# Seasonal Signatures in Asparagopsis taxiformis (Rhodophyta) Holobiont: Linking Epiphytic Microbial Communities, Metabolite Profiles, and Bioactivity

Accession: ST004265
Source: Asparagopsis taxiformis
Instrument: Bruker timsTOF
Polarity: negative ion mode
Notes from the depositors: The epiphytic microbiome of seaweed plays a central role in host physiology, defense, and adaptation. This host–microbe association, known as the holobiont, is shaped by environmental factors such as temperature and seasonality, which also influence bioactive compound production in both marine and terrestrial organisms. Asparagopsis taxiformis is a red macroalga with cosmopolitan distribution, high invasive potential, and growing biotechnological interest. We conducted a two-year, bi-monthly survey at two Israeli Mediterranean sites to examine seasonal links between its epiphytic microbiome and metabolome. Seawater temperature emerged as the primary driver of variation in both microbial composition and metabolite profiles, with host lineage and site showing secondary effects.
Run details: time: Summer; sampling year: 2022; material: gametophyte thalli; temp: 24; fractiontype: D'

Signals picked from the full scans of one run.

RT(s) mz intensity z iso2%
329 221.1548 1.6e4 - -
329 268.8281 7.8e3 - -
331 460.6710 1.8e4 - -
331 462.6690 1.3e4 - -
331 202.0511 1.3e4 - -
331 458.6732 1.1e4 - -
331 658.6238 9.6e3 1 98
333 384.8210 1.0e4 1 63
334 560.6874 4.3e4 1 71
334 558.6893 2.8e4 1 -
334 277.1811 1.2e4 - -
334 564.6833 1.1e4 1 30
334 492.5939 1.0e4 - -
334 494.5923 1.0e4 - -
334 426.8500 8.6e3 - -
336 400.7490 8.9e3 - -
336 556.6908 8.0e3 - -
336 584.6231 7.5e3 - -
336 564.5978 7.3e3 - -
336 562.5998 7.2e3 - -
337 357.9934 1.5e4 1 90
337 498.6491 1.3e4 1 73
337 496.6513 8.9e3 - -
337 402.7471 8.4e3 - -
339 418.6783 3.2e4 1 67
341 400.6677 1.4e5 1 64
341 398.6697 9.0e4 1 -
341 500.6024 3.1e4 - -
341 498.6044 3.0e4 - -
341 416.6805 2.5e4 - -
341 396.6716 2.4e4 - -
341 404.6636 2.2e4 - -
341 496.6063 1.6e4 - -
341 502.6006 1.5e4 - -
341 538.6811 7.9e3 - -
343 414.9043 1.4e4 - -
343 540.6790 1.1e4 - -
343 542.6767 8.1e3 - -
346 676.6315 2.9e5 1 99
346 674.6334 1.4e5 1 -
346 680.6276 1.4e5 1 21
346 672.6352 2.9e4 1 -
346 540.5804 2.1e4 - -
346 538.5824 1.4e4 - -
346 542.5785 1.3e4 - -
346 420.8387 9.3e3 1 54
348 552.8332 1.8e4 1 98
349 219.1392 6.9e5 1 1
349 446.6562 6.8e4 1 99
349 444.6582 2.2e4 - -
349 450.6522 2.2e4 - -
349 546.5913 1.5e4 - -
349 548.5889 9.4e3 - -
351 126.9051 5.2e5 - -
351 624.6488 9.2e4 1 96
351 628.6451 3.0e4 1 -
351 623.6526 2.5e4 - -
351 406.8082 1.8e4 1 100
351 544.5921 1.0e4 - -
351 606.6383 7.7e3 1 104
353 151.1130 5.7e4 1 -
353 622.6508 3.1e4 - -
353 179.1080 3.1e4 1 -
353 576.6813 2.0e4 1 69
353 574.6833 1.4e4 1 -
353 239.1293 8.6e3 - -
353 621.6541 7.8e3 - -
355 544.6550 3.1e4 1 59
355 542.6570 2.1e4 1 -
355 482.7934 1.1e4 1 94
357 416.9201 1.2e4 - -
358 494.8137 2.6e4 1 49
358 492.8157 1.2e4 - -
361 195.1391 1.5e4 1 -
362 171.1389 1.6e5 1 -
366 756.5395 1.6e4 1 72
366 754.5417 1.2e4 - -
369 277.1811 2.8e5 1 2
369 780.5759 1.3e4 - -
369 778.5772 1.0e4 - -
369 782.5731 8.3e3 - -
370 496.8288 1.7e4 1 48
370 494.8306 8.0e3 - -
370 524.9413 7.8e3 1 51
372 460.6709 1.8e5 1 64
372 458.6729 1.2e5 1 -
372 464.6665 3.2e4 - -
372 456.6750 3.2e4 - -
372 316.8314 2.6e4 - -
372 314.8335 1.3e4 - -
372 534.7072 1.3e4 - -
372 318.8292 1.2e4 - -
372 536.7049 8.8e3 - -
372 532.7097 8.8e3 - -
372 298.8206 7.6e3 - -
372 652.6308 7.2e3 - -
374 590.6967 3.2e4 1 64
374 588.6984 2.1e4 1 -
377 326.9063 2.1e5 1 46
377 324.9084 1.0e5 1 -
377 696.6022 3.4e4 1 97
377 694.6042 1.7e4 1 -
377 235.1217 1.6e4 - -
377 221.1547 1.1e4 - -
378 632.7416 2.3e4 1 57
378 700.5984 1.6e4 1 20
378 630.7439 1.4e4 1 -
381 760.5164 2.0e4 1 85
381 758.5201 1.7e4 1 -
381 223.0284 7.1e3 - -
382 626.5709 9.9e3 - -
384 628.5692 2.2e4 1 108
384 632.5655 1.5e4 1 32
384 754.4248 8.7e3 - -
384 752.4270 8.3e3 - -
385 188.9395 1.2e4 - -
385 666.5084 9.9e3 - -
385 664.5105 7.7e3 - -
387 340.8315 1.9e4 - -
387 516.6964 1.1e4 - -
387 342.8293 9.6e3 - -
387 338.8335 9.1e3 - -
387 518.6953 7.6e3 - -
389 674.5167 3.4e5 1 78
389 672.5188 2.6e5 1 -
389 670.5209 1.1e5 1 -
389 678.5127 1.0e5 1 17
389 223.1343 4.1e4 1 -
389 498.6508 2.3e4 - -
389 668.5196 1.9e4 - -
389 496.6533 1.6e4 - -
389 500.6485 1.4e4 - -
389 530.6775 1.3e4 1 71
389 592.5945 1.2e4 - -
389 762.4301 1.1e4 - -
389 594.5916 1.1e4 - -
389 764.4280 1.0e4 - -
389 528.6789 9.9e3 - -
389 514.6837 8.3e3 - -
389 590.5954 7.1e3 - -
390 566.7449 1.3e4 1 50
390 422.8369 9.5e3 - -
390 475.9576 7.5e3 - -
390 640.5096 7.1e3 - -
392 556.7101 2.4e4 1 71
392 457.9470 2.0e4 1 51
392 554.7116 1.7e4 - -
392 455.9488 1.0e4 - -
392 764.5051 9.2e3 - -
392 185.1549 8.3e3 - -
394 818.4555 8.5e3 - -
394 820.4538 8.5e3 - -
394 412.7493 7.2e3 - -
397 776.5112 2.8e4 1 76
397 774.5123 2.4e4 1 -
397 772.5145 9.7e3 1 -
397 780.5072 8.8e3 - -
399 328.9222 2.0e5 1 48
399 326.9242 1.0e5 1 -
399 445.1871 3.8e4 1 -
399 237.1135 2.9e4 1 -
399 456.6941 2.7e4 - -
399 822.4989 2.5e4 1 95
399 454.6961 2.0e4 - -
399 458.6920 2.0e4 - -
399 826.4953 1.3e4 1 23
399 820.5012 1.3e4 1 -
400 297.1533 4.2e4 1 5
402 265.1483 1.5e4 - -
402 838.4253 1.2e4 1 108
402 842.4211 8.8e3 - -
402 836.4276 7.9e3 1 -
406 269.2124 9.1e3 1 -
407 554.6954 7.7e3 - -
409 211.1341 1.2e5 1 -
409 167.1443 3.4e4 - -
409 154.0636 2.2e4 - -
409 364.8855 2.0e4 1 44
409 378.7292 1.5e4 - -
409 376.7315 1.5e4 - -
409 560.7151 1.4e4 - -
409 362.8878 1.1e4 - -
409 164.9195 9.0e3 - -
409 166.9174 8.3e3 - -
409 282.9619 7.1e3 - -
411 526.7362 2.7e5 1 63
411 524.7382 1.8e5 1 -
411 606.6623 4.9e4 1 89
411 514.6998 4.5e4 - -
411 522.7401 4.3e4 1 -
411 530.7324 4.3e4 1 -
411 512.7017 2.9e4 - -
411 516.6980 2.9e4 - -
411 604.6643 2.5e4 1 -
411 610.6586 2.3e4 1 23
411 562.7126 2.2e4 - -
411 352.8494 2.1e4 - -
411 444.8120 1.9e4 1 89
411 564.7110 1.8e4 1 39
411 354.8474 1.3e4 - -
411 350.8514 1.1e4 - -
411 510.7039 8.5e3 - -
411 518.6959 7.4e3 - -
411 654.6476 7.1e3 - -
413 235.1708 1.1e4 - -
413 902.4066 9.0e3 1 57
415 311.1690 1.6e5 1 5
415 216.8331 5.4e4 1 51
415 634.6212 4.2e4 1 104
415 270.8439 3.9e4 - -
415 498.8048 3.0e4 1 33
415 214.8352 3.0e4 1 -
415 496.8068 2.7e4 1 -
415 268.8459 2.0e4 - -
415 632.6230 2.0e4 - -
415 272.8420 2.0e4 - -
415 638.6174 1.9e4 1 24
415 433.2600 1.1e4 1 -
415 494.8087 1.1e4 - -
415 247.1708 8.6e3 - -
415 351.1614 8.4e3 1 -
415 237.1862 8.0e3 - -
418 538.5824 1.3e4 - -
418 540.5800 1.1e4 - -
418 542.5774 7.6e3 - -
421 542.7315 1.2e4 - -
421 544.7296 8.5e3 - -
421 540.7337 8.3e3 - -
423 199.1706 3.0e6 1 1
423 342.9377 1.5e4 1 53
423 297.2440 1.4e4 1 -
423 340.9397 8.4e3 - -
430 618.4909 2.0e4 - -
430 616.4930 1.7e4 - -
430 317.2126 1.5e4 - -
430 620.4885 1.5e4 - -
430 380.7453 9.9e3 - -
431 325.1849 1.8e5 1 5
431 365.1761 1.0e4 1 -
431 378.7473 9.7e3 - -
434 221.1549 9.8e3 - -
434 592.6105 9.8e3 - -
434 594.6082 9.3e3 - -
434 293.1788 9.2e3 - -
435 421.2268 3.6e4 1 -
435 343.1919 3.4e4 1 -
435 249.1866 1.5e4 - -
435 295.2283 1.3e4 1 -
437 716.5450 4.4e4 1 72
437 714.5470 3.5e4 1 -
437 712.5491 1.4e4 1 -
437 556.7291 1.4e4 1 64
437 380.8628 1.3e4 1 55
437 720.5408 1.2e4 1 -
437 622.6033 1.0e4 - -
437 554.7312 9.0e3 1 -
437 796.4697 7.8e3 - -
437 560.6974 7.4e3 - -
439 299.2596 1.1e4 1 -
440 604.6466 4.6e4 1 106
440 602.6486 2.5e4 1 -
440 608.6429 2.2e4 1 19
440 686.5706 9.9e3 - -
440 688.5688 7.8e3 - -
442 172.8431 1.9e4 - -
442 174.8410 1.1e4 - -
442 170.8451 1.0e4 - -
442 367.2314 7.4e3 - -
444 225.1860 1.1e4 1 -
444 576.7149 8.5e3 - -
445 339.2000 1.5e5 1 5
445 379.1921 8.4e3 1 -
446 430.8321 1.8e4 1 96
449 447.1400 1.2e4 1 -
449 652.5691 1.1e4 1 70
449 650.5713 9.9e3 - -
449 469.1221 8.2e3 - -
449 382.8779 8.0e3 - -
449 558.7430 7.4e3 - -
451 213.1861 2.6e4 - -
451 794.4556 1.6e4 1 96
451 798.4528 9.2e3 1 36
451 792.4573 8.5e3 - -
451 750.5061 8.4e3 - -
451 752.5049 7.7e3 - -
453 696.5187 8.6e4 1 69
453 694.5206 6.3e4 1 -
453 632.6054 3.3e4 1 97
453 538.6636 2.9e4 1 60
453 692.5225 2.7e4 1 -
453 700.5145 2.5e4 1 28
453 536.6659 1.8e4 1 -
453 494.6735 1.7e4 - -
453 636.6016 1.6e4 1 23
453 630.6072 1.5e4 1 -
453 492.6753 1.2e4 - -
453 496.6717 1.1e4 - -
453 541.0993 7.2e3 - -
457 297.2440 1.8e4 1 -
457 275.2019 1.0e4 - -
459 313.2391 1.7e4 1 -
459 345.2472 8.0e3 1 -
460 473.2829 1.1e4 1 -
460 117.9287 8.5e3 - -
461 558.6046 1.2e4 - -
461 560.6029 1.1e4 - -
462 116.9286 6.9e4 - -
462 251.2020 2.7e4 1 -
465 299.2021 1.9e5 1 3
465 289.1815 1.2e4 1 -
466 418.9688 2.3e4 1 58
466 368.3171 1.1e4 1 -
466 416.9709 1.1e4 1 -
468 616.6103 2.4e4 1 102
468 620.6063 1.3e4 1 -
468 614.6123 1.3e4 1 -
471 233.1551 4.8e4 1 -
471 239.2019 1.8e4 1 -
473 255.2333 6.4e4 1 -
473 661.4168 1.9e4 1 -
473 705.4430 1.0e4 1 -
475 617.3911 2.3e4 1 -
475 636.6378 1.7e4 - -
475 590.6668 1.5e4 - -
475 339.2182 1.4e4 - -
475 592.6655 1.4e4 - -
475 634.6398 1.2e4 - -
475 638.6358 1.1e4 - -
475 394.3328 8.2e3 - -
475 594.6644 8.2e3 - -
475 588.6685 7.6e3 - -
477 573.3645 1.3e4 - -
478 227.2017 2.1e6 1 1
478 301.2173 6.5e5 1 3
478 257.2275 3.2e4 - -
478 594.5633 1.2e4 - -
478 592.5655 1.0e4 - -
478 596.5606 7.5e3 - -
480 160.8431 4.4e4 - -
480 240.7518 2.7e4 - -
480 238.7538 2.6e4 - -
480 158.8451 2.2e4 - -
480 162.8410 1.8e4 - -
480 236.7557 8.9e3 - -
480 242.7497 8.6e3 - -
482 638.5128 8.4e4 1 73
482 636.5150 6.5e4 1 -
482 634.5173 2.7e4 1 -
482 642.5092 2.3e4 - -
485 277.2175 6.2e4 1 -
486 250.1449 1.3e4 - -
493 736.5697 8.5e3 - -
495 253.2176 3.2e5 1 -
495 658.6571 1.6e4 1 95
495 662.6529 8.0e3 - -
495 656.6588 7.6e3 - -
497 205.1599 2.7e5 1 -
497 722.5707 3.2e4 1 79
497 720.5719 2.5e4 1 -
497 718.5738 1.1e4 - -
497 726.5663 9.8e3 - -
498 281.2490 1.4e4 1 -
501 291.1972 2.0e4 1 -
505 303.2334 2.1e6 1 3
505 259.2434 2.5e4 1 -
505 396.3484 2.0e4 1 -
505 325.2152 1.6e4 1 -
508 241.2176 3.3e5 1 1
508 325.0814 3.5e4 1 103
511 353.3063 3.2e4 1 -
511 800.4808 8.5e3 - -
513 279.2331 2.8e5 1 -
513 585.3430 1.5e4 - -
513 230.8485 8.8e3 - -
513 802.4789 8.1e3 - -
515 433.3322 7.5e3 - -
516 329.2127 7.2e3 - -
518 301.2175 1.0e5 1 -
518 638.8249 8.2e3 1 69
520 329.2489 2.0e4 1 -
520 690.2833 1.9e4 1 -
521 439.3064 1.0e4 1 -
525 267.2331 8.4e4 1 -
525 332.8953 1.0e4 - -
525 414.8198 8.3e3 - -
527 351.2906 1.7e4 1 -
527 412.3428 1.4e4 - -
527 352.3221 1.4e4 1 -
529 341.2699 7.3e3 - -
530 305.2488 8.2e4 1 -
530 516.2883 9.7e3 1 -
532 233.1912 1.1e4 - -
532 554.8034 1.1e4 - -
532 556.8018 7.9e3 - -
532 552.8058 7.2e3 - -
535 255.5898 9.7e3 - -
535 255.6305 8.2e3 - -
537 255.2332 1.1e7 1 2
537 585.5284 7.9e4 1 13
537 533.4550 2.2e4 1 -
